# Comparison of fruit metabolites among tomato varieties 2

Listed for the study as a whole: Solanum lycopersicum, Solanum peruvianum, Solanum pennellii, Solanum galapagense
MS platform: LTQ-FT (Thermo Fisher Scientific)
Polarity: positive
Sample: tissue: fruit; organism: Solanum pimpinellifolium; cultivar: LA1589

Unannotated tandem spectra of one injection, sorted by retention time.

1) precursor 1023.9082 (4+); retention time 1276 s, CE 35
peak 973.947 / 32; peak 976.501 / 16; peak 980.534 / 14; peak 997.029 / 12; peak 998.784 / 34; peak 1001.199 / 38; peak 1005.535 / 91; peak 1010.763 / 18; peak 1186.973 / 15; peak 1193.082 / 49; peak 1214.742 / 10; peak 1219.792 / 14; peak 1220.809 / 18; peak 1241.654 / 12; peak 1247.313 / 10; peak 1285.806 / 23; peak 1292.976 / 22; peak 1301.263 / 24; peak 1301.906 / 13; peak 1307.034 / 13; peak 1307.665 / 100; peak 1340.710 / 16

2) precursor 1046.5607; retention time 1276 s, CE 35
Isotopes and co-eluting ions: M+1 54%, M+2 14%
peak 1028.550 / 100

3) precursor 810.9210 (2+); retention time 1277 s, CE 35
peak 308.259 / 3; peak 665.987 / 13; peak 679.807 / 22; peak 680.483 / 28; peak 722.491 / 11; peak 727.554 / 3; peak 736.527 / 100; peak 737.411 / 8; peak 788.079 / 16; peak 788.976 / 3; peak 793.513 / 7; peak 801.798 / 3; peak 994.362 / 5; peak 1065.394 / 8; peak 1164.521 / 19; peak 1165.502 / 11; peak 1221.551 / 6; peak 1222.549 / 3

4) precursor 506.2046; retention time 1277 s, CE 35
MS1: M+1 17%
peak 145.128 / 7; peak 177.047 / 100; peak 321.109 / 4; peak 339.256 / 7; peak 344.056 / 86

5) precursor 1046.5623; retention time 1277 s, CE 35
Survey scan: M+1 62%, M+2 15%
peak 1028.496 / 100; peak 1029.595 / 3

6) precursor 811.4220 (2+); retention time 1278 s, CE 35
peak 666.193 / 13; peak 667.118 / 5; peak 680.247 / 52; peak 681.073 / 18; peak 722.938 / 17; peak 728.018 / 5; peak 736.798 / 100; peak 737.513 / 39; peak 788.519 / 19; peak 793.235 / 4; peak 793.867 / 9; peak 802.190 / 9; peak 995.422 / 6; peak 1065.387 / 4; peak 1066.453 / 8; peak 1164.542 / 10; peak 1165.543 / 19; peak 1166.502 / 9; peak 1222.494 / 10; peak 1223.502 / 4

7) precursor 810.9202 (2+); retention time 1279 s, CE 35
peak 665.994 / 11; peak 680.091 / 40; peak 680.983 / 4; peak 722.604 / 9; peak 727.657 / 3; peak 736.601 / 100; peak 788.069 / 14; peak 793.165 / 9; peak 1065.461 / 7; peak 1164.464 / 15; peak 1165.544 / 8; peak 1221.574 / 4

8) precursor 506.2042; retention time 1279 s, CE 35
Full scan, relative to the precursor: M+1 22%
peak 145.031 / 6; peak 177.054 / 100; peak 321.187 / 5; peak 339.020 / 6; peak 344.138 / 81; peak 488.076 / 3

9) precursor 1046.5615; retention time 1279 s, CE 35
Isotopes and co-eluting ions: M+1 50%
peak 1028.539 / 100

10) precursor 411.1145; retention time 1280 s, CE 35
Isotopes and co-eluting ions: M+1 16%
peak 163.886 / 25; peak 214.210 / 100; peak 236.263 / 22; peak 265.133 / 27; peak 269.288 / 37; peak 273.324 / 24; peak 293.264 / 16; peak 294.310 / 17; peak 321.122 / 20; peak 323.103 / 40; peak 343.036 / 13; peak 348.069 / 24; peak 353.235 / 20; peak 363.294 / 61; peak 375.226 / 31; peak 380.323 / 48; peak 382.414 / 38; peak 383.337 / 45; peak 384.126 / 41; peak 392.468 / 39; peak 394.453 / 45; peak 395.416 / 100

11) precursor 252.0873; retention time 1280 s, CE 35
peak 206.020 / 95; peak 207.064 / 4; peak 233.979 / 100

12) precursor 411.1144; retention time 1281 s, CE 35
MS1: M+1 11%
peak 136.158 / 15; peak 166.187 / 35; peak 214.272 / 37; peak 255.255 / 12; peak 283.741 / 13; peak 327.211 / 15; peak 340.243 / 12; peak 345.368 / 19; peak 347.228 / 23; peak 351.761 / 13; peak 356.048 / 24; peak 362.365 / 18; peak 366.237 / 29; peak 375.377 / 31; peak 380.228 / 27; peak 386.194 / 13; peak 388.431 / 28; peak 393.255 / 100; peak 394.466 / 76; peak 395.934 / 56; peak 397.396 / 21; peak 402.217 / 24

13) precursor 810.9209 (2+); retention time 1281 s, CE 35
peak 308.218 / 3; peak 666.013 / 10; peak 680.012 / 50; peak 680.956 / 6; peak 722.671 / 15; peak 727.597 / 4; peak 736.585 / 100; peak 737.457 / 9; peak 787.894 / 11; peak 788.549 / 9; peak 792.778 / 4; peak 793.631 / 8; peak 994.365 / 4; peak 1065.453 / 7; peak 1066.536 / 4; peak 1164.480 / 16; peak 1165.495 / 12; peak 1221.537 / 9; peak 1222.521 / 3

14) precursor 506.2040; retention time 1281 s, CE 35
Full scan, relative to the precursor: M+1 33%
peak 145.160 / 6; peak 177.077 / 100; peak 321.038 / 6; peak 338.762 / 4; peak 344.173 / 93; peak 474.160 / 3; peak 488.080 / 9; peak 496.787 / 3

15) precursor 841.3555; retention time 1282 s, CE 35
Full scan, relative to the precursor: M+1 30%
peak 507.992 / 8; peak 521.897 / 6; peak 625.651 / 8; peak 643.056 / 13; peak 647.285 / 25; peak 652.368 / 10; peak 661.247 / 4; peak 671.052 / 4; peak 679.265 / 100; peak 684.194 / 20; peak 773.267 / 5; peak 791.266 / 18; peak 805.112 / 3; peak 809.277 / 53; peak 823.076 / 23

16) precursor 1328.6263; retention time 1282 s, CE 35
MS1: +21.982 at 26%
peak 1121.220 / 100

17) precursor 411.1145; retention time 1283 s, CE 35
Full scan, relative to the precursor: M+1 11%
peak 151.150 / 15; peak 181.188 / 7; peak 185.152 / 16; peak 195.230 / 7; peak 210.906 / 12; peak 230.746 / 15; peak 241.050 / 7; peak 244.084 / 7; peak 295.805 / 16; peak 297.138 / 14; peak 307.826 / 27; peak 321.241 / 18; peak 327.304 / 12; peak 351.063 / 16; peak 365.139 / 24; peak 375.295 / 16; peak 377.209 / 14; peak 393.060 / 100; peak 394.270 / 24; peak 396.464 / 8; peak 399.996 / 16; peak 401.827 / 22

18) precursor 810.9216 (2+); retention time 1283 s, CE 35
peak 666.035 / 16; peak 680.078 / 48; peak 681.005 / 4; peak 722.579 / 10; peak 736.542 / 100; peak 737.381 / 10; peak 787.874 / 12; peak 788.652 / 6; peak 793.111 / 8; peak 794.009 / 5; peak 994.437 / 5; peak 1065.369 / 7; peak 1066.346 / 4; peak 1164.538 / 15; peak 1165.487 / 10; peak 1221.537 / 6; peak 1222.555 / 5

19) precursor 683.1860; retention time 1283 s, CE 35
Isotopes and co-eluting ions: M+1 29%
peak 273.064 / 14; peak 315.118 / 27; peak 339.069 / 14; peak 370.253 / 7; peak 381.104 / 19; peak 383.010 / 5; peak 416.972 / 5; peak 434.399 / 11; peak 458.989 / 10; peak 484.993 / 26; peak 503.075 / 70; peak 520.325 / 15; peak 521.002 / 100; peak 522.520 / 6; peak 525.031 / 6; peak 544.834 / 12; peak 617.702 / 6; peak 629.096 / 10; peak 647.130 / 27; peak 651.260 / 10; peak 664.482 / 9; peak 665.199 / 19

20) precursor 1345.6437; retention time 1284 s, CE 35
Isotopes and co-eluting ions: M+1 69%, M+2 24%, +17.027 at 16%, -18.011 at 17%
peak 1020.168 / 100; peak 1311.651 / 70

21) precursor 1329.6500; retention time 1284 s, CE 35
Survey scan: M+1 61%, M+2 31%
peak 1166.596 / 100; peak 1301.862 / 100

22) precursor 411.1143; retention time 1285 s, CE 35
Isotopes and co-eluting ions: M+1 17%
peak 193.155 / 16; peak 250.936 / 8; peak 255.226 / 7; peak 271.302 / 7; peak 285.280 / 15; peak 297.301 / 17; peak 309.214 / 11; peak 311.225 / 18; peak 329.194 / 15; peak 342.914 / 18; peak 349.027 / 9; peak 351.156 / 16; peak 364.950 / 18; peak 367.226 / 7; peak 369.231 / 9; peak 379.176 / 11; peak 392.269 / 19; peak 393.287 / 100; peak 394.353 / 11; peak 400.218 / 79; peak 401.761 / 13; peak 402.764 / 10

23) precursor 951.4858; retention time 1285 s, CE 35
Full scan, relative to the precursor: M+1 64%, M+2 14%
peak 310.167 / 22; peak 336.299 / 39; peak 348.915 / 29; peak 438.111 / 34; peak 507.328 / 35; peak 628.919 / 42; peak 655.127 / 29; peak 688.419 / 23; peak 691.068 / 33; peak 692.363 / 31; peak 759.688 / 29; peak 771.113 / 23; peak 775.401 / 21; peak 787.669 / 35; peak 788.875 / 80; peak 789.550 / 29; peak 817.070 / 28; peak 861.550 / 21; peak 897.595 / 100; peak 907.761 / 64; peak 919.066 / 47; peak 933.084 / 57

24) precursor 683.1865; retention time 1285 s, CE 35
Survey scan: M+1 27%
peak 273.145 / 6; peak 297.127 / 7; peak 315.091 / 13; peak 339.167 / 7; peak 381.081 / 14; peak 459.008 / 9; peak 484.992 / 20; peak 487.250 / 5; peak 503.100 / 59; peak 520.929 / 100; peak 544.919 / 9; peak 568.917 / 4; peak 593.047 / 3; peak 623.174 / 3; peak 629.154 / 7; peak 646.860 / 12; peak 664.495 / 14; peak 665.306 / 8

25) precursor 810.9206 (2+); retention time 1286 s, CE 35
peak 666.215 / 13; peak 680.112 / 60; peak 722.632 / 13; peak 727.663 / 4; peak 736.553 / 100; peak 737.387 / 10; peak 788.116 / 18; peak 793.168 / 10; peak 801.722 / 3; peak 994.396 / 4; peak 1065.404 / 9; peak 1066.558 / 5; peak 1164.421 / 18; peak 1165.536 / 10; peak 1221.533 / 7; peak 1222.531 / 4

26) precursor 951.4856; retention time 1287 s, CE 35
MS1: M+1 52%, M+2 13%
peak 397.050 / 35; peak 554.417 / 25; peak 555.390 / 37; peak 608.714 / 14; peak 626.181 / 15; peak 627.353 / 58; peak 699.056 / 19; peak 703.153 / 31; peak 753.295 / 14; peak 767.305 / 29; peak 771.108 / 64; peak 788.468 / 100; peak 789.271 / 96; peak 843.307 / 16; peak 876.825 / 41; peak 879.324 / 63; peak 887.991 / 39; peak 889.127 / 20; peak 907.177 / 35; peak 908.376 / 18; peak 932.882 / 41; peak 933.606 / 70

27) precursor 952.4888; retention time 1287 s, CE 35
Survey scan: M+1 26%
peak 582.424 / 24; peak 588.243 / 39; peak 613.387 / 20; peak 645.022 / 44; peak 668.371 / 16; peak 716.007 / 20; peak 789.191 / 36; peak 790.223 / 49; peak 791.345 / 18; peak 794.158 / 18; peak 795.089 / 21; peak 797.179 / 35; peak 800.427 / 31; peak 810.395 / 13; peak 823.246 / 90; peak 845.176 / 100; peak 877.244 / 54; peak 893.299 / 15; peak 920.087 / 74; peak 921.113 / 23; peak 933.871 / 42; peak 934.513 / 29

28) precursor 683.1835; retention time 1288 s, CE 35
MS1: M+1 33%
peak 273.246 / 9; peak 288.282 / 4; peak 297.183 / 9; peak 315.107 / 11; peak 339.071 / 7; peak 381.182 / 9; peak 459.160 / 9; peak 467.005 / 5; peak 477.132 / 6; peak 484.951 / 21; peak 503.140 / 49; peak 520.925 / 100; peak 544.755 / 10; peak 554.418 / 4; peak 617.180 / 7; peak 621.402 / 5; peak 629.099 / 6; peak 633.006 / 10; peak 647.255 / 9; peak 651.232 / 15; peak 664.979 / 62; peak 666.169 / 13

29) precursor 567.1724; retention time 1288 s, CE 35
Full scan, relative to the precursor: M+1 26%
peak 195.165 / 4; peak 273.092 / 26; peak 297.218 / 4; peak 315.158 / 29; peak 339.099 / 4; peak 369.077 / 17; peak 381.116 / 4; peak 387.203 / 6; peak 405.159 / 100; peak 417.140 / 29; peak 429.267 / 3; peak 434.978 / 72; peak 447.228 / 5; peak 459.115 / 28; peak 477.174 / 4; peak 506.202 / 15; peak 513.116 / 6; peak 531.056 / 5; peak 548.496 / 10; peak 549.202 / 31

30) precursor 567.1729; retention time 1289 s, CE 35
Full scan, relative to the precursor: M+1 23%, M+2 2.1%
peak 195.084 / 7; peak 273.105 / 25; peak 285.187 / 4; peak 297.180 / 4; peak 315.076 / 30; peak 339.059 / 7; peak 369.094 / 14; peak 387.031 / 8; peak 399.111 / 4; peak 405.111 / 100; peak 417.050 / 36; peak 418.974 / 3; peak 429.143 / 4; peak 434.979 / 64; peak 447.111 / 7; peak 459.067 / 28; peak 476.951 / 4; peak 506.248 / 17; peak 513.084 / 6; peak 531.065 / 7; peak 549.019 / 34
